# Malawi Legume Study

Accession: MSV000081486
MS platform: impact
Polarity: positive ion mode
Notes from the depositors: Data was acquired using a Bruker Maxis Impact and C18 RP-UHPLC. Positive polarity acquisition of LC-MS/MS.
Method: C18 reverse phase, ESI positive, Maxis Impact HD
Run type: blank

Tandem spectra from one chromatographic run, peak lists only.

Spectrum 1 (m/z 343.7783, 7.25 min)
#mz | I
163.0705 | 38
184.0742 | 1000
198.9008 | 40
256.2647 | 71
264.2671 | 727
265.2716 | 102
266.2767 | 93
322.2712 | 92
325.2499 | 44
341.2909 | 44

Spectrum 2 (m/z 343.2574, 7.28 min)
#mz | I
86.0969 | 37
97.0995 | 37
125.0006 | 110
163.0780 | 62
184.0733 | 1000
185.0744 | 147
256.2647 | 160
262.2711 | 36
264.2694 | 446
265.2737 | 133

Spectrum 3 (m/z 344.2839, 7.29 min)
#mz | I
124.9983 | 118
163.0740 | 63
184.0453 | 123
184.0719 | 1000
185.0783 | 83
224.1741 | 70
236.2345 | 54
256.2635 | 63
264.2686 | 378
265.2688 | 144

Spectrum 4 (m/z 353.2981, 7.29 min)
#mz | I
82.0646 | 29
85.1024 | 40
86.0959 | 41
124.9994 | 123
184.0728 | 1000
185.0781 | 37
256.2657 | 65
264.2693 | 647
265.2732 | 172
343.2858 | 45

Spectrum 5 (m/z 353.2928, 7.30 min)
#mz | I
86.0961 | 67
95.0886 | 32
125.0014 | 94
184.0737 | 1000
185.0719 | 40
256.2644 | 33
264.2682 | 756
265.2717 | 206
266.2719 | 31
343.2910 | 76

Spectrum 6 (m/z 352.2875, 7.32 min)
#mz | I
86.0976 | 79
125.0024 | 73
184.0730 | 1000
185.0770 | 55
239.2361 | 39
256.2620 | 55
262.2524 | 40
264.2688 | 738
265.2701 | 133
343.2870 | 81

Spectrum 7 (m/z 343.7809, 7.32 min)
#mz | I
85.0981 | 44
86.0994 | 115
105.0340 | 57
124.9993 | 118
125.1321 | 37
184.0728 | 1000
185.0812 | 46
264.2724 | 607
265.2789 | 70
343.7855 | 41

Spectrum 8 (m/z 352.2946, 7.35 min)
#mz | I
85.1010 | 48
86.0981 | 41
184.0739 | 1000
185.0766 | 73
239.2362 | 44
256.2649 | 47
264.2691 | 599
265.2736 | 108
343.2896 | 82
343.7888 | 47

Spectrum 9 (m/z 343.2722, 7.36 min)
#mz | I
125.0016 | 174
163.0804 | 101
184.0736 | 1000
185.0775 | 111
191.1420 | 63
225.1753 | 61
256.2812 | 78
257.2591 | 78
264.2693 | 679
266.2711 | 182

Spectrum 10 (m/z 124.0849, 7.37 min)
#mz | I
93.1029 | 50
100.9454 | 34
115.9652 | 28
116.9669 | 27
124.0876 | 1000

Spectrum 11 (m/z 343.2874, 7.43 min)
#mz | I
81.0719 | 80
125.0049 | 84
163.0789 | 143
184.0743 | 962
185.0751 | 142
256.2641 | 94
262.2598 | 73
264.2676 | 1000
265.2732 | 181
343.2872 | 109

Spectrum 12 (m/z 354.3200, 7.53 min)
#mz | I
85.1027 | 46
86.0975 | 84
125.0000 | 76
184.0735 | 1000
185.0750 | 80
256.2600 | 37
264.2333 | 37
264.2690 | 650
265.2702 | 147
331.3018 | 33

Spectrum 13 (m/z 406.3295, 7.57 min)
#mz | I
93.0570 | 79
123.1070 | 68
155.0113 | 66
171.1159 | 64
172.9592 | 79
184.0745 | 116
221.1499 | 66
337.1034 | 106
360.3280 | 212
406.3257 | 1000

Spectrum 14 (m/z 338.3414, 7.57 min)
#mz | I
83.0847 | 180
128.1024 | 218
169.0194 | 346
184.0720 | 1000
205.1897 | 188
217.0497 | 256
219.1246 | 263
284.2600 | 256
330.2656 | 398
338.3425 | 616

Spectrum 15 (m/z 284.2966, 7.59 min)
#mz | I
95.0909 | 79
97.0994 | 69
121.1024 | 59
185.1539 | 59
213.1340 | 77
236.8829 | 64
247.2415 | 128
256.8870 | 69
261.1576 | 62
284.2985 | 1000

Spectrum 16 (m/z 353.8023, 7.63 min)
#mz | I
79.0574 | 55
86.0943 | 44
125.0015 | 47
183.8467 | 29
184.0732 | 1000
185.0738 | 87
256.2664 | 50
264.2691 | 576
265.2758 | 170
343.2871 | 41

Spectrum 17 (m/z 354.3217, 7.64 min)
#mz | I
82.0656 | 35
95.0850 | 35
124.9996 | 77
184.0747 | 1000
185.0802 | 70
239.2339 | 47
264.2681 | 551
265.2750 | 133
275.2767 | 25
343.7858 | 29

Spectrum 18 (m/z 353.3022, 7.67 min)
#mz | I
95.0868 | 38
123.1143 | 34
124.9989 | 82
184.0722 | 1000
185.0732 | 48
256.2618 | 48
264.2677 | 565
265.2708 | 193
331.3070 | 30
343.7894 | 49

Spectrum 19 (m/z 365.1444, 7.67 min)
#mz | I
93.9936 | 462
140.0693 | 718
173.0809 | 462
184.0796 | 564
211.0935 | 436
264.2799 | 667
279.0584 | 436
331.1415 | 436
363.2055 | 1000

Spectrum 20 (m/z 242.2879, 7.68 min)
#mz | I
77.0060 | 1000
85.1017 | 875
118.0870 | 667

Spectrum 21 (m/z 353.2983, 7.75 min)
#mz | I
97.1020 | 39
184.0733 | 1000
185.0772 | 36
239.2358 | 67
256.2631 | 51
264.2705 | 597
265.2716 | 138
331.3026 | 48
343.2875 | 47
343.7871 | 47

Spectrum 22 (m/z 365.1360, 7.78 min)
#mz | I
184.0703 | 98
264.2664 | 116
265.2726 | 108
266.2792 | 44
308.1116 | 44
363.2691 | 41
365.1349 | 1000

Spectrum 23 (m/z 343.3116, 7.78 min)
#mz | I
85.1003 | 79
153.1208 | 60
184.0743 | 1000
185.0721 | 82
256.2473 | 55
262.2533 | 65
264.2672 | 767
265.2704 | 195
323.2639 | 60
341.2084 | 60

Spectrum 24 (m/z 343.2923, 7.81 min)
#mz | I
87.1010 | 41
95.0909 | 44
163.0729 | 58
183.7843 | 44
184.0724 | 1000
185.0764 | 39
204.0661 | 49
248.2197 | 48
264.2650 | 337
265.2714 | 100

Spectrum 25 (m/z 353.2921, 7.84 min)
#mz | I
86.0954 | 24
125.0008 | 88
184.0727 | 1000
185.0783 | 102
186.0800 | 24
256.2604 | 45
262.2526 | 43
264.2695 | 625
265.2688 | 100
343.2861 | 113

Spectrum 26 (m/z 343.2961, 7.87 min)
#mz | I
82.0647 | 92
124.9994 | 105
163.0780 | 151
184.0734 | 1000
185.0786 | 50
247.2511 | 61
250.2468 | 82
264.2684 | 663
265.2732 | 109
341.1572 | 59

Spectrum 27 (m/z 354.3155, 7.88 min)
#mz | I
86.0984 | 118
104.1074 | 72
109.1023 | 50
125.0021 | 50
184.0730 | 1000
185.0745 | 59
264.2676 | 426
265.2705 | 197
266.2757 | 53
313.2927 | 63

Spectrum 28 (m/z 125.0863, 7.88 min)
#mz | I
84.0563 | 1000

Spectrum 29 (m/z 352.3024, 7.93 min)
#mz | I
75.0277 | 40
125.0035 | 56
184.0739 | 1000
185.0772 | 141
256.2637 | 58
264.2716 | 527
265.2727 | 100
266.2868 | 41
331.3028 | 43
343.7908 | 68

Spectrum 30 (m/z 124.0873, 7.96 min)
#mz | I
116.9672 | 31
124.0873 | 1000
